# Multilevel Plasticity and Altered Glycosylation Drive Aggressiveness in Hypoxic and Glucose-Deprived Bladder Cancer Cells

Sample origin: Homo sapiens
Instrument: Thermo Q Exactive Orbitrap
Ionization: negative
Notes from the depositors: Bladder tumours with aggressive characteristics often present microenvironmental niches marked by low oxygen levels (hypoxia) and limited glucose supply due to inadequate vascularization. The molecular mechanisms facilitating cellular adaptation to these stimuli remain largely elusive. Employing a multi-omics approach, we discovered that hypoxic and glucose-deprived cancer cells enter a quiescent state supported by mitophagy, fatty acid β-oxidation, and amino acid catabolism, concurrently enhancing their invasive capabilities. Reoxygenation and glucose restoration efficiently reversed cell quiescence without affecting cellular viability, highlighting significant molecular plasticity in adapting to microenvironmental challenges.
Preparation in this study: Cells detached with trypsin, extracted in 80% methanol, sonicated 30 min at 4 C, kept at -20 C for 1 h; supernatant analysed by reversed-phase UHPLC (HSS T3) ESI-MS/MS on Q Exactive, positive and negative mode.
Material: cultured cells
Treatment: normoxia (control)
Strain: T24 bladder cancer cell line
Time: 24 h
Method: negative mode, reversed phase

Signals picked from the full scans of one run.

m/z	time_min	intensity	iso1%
163.882	15.72	1.0e5	-
305.927	15.72	1.0e5	-
149.003	15.72	9.7e4	-
240.830	15.72	9.0e4	-
324.944	15.72	8.7e4	-
280.941	15.75	6.7e5	-
196.944	15.75	4.1e5	-
197.852	15.75	3.9e5	-
150.976	15.75	3.9e5	-
140.953	15.75	3.7e5	-
164.836	15.75	2.6e5	-
248.913	15.75	2.4e5	-
192.911	15.75	2.3e5	-
242.935	15.75	2.2e5	-
188.949	15.75	2.1e5	-
242.876	15.75	2.0e5	-
234.979	15.75	1.8e5	-
259.934	15.75	1.6e5	-
207.966	15.75	1.6e5	-
240.924	15.75	1.5e5	-
288.807	15.75	1.2e5	-
227.953	15.75	1.2e5	-
191.955	15.75	1.2e5	-
397.857	15.75	1.1e5	-
327.849	15.75	1.0e5	-
299.894	15.75	1.0e5	-
300.891	15.77	6.1e5	-
240.879	15.77	5.3e5	-
267.899	15.77	4.3e5	-
161.884	15.77	3.9e5	-
396.839	15.77	3.6e5	-
195.855	15.77	3.3e5	-
170.946	15.77	3.1e5	-
150.932	15.77	3.0e5	-
202.940	15.77	2.8e5	-
178.991	15.77	2.8e5	-
139.977	15.77	2.3e5	-
249.911	15.77	2.2e5	-
199.850	15.77	2.0e5	-
255.948	15.77	1.5e5	-
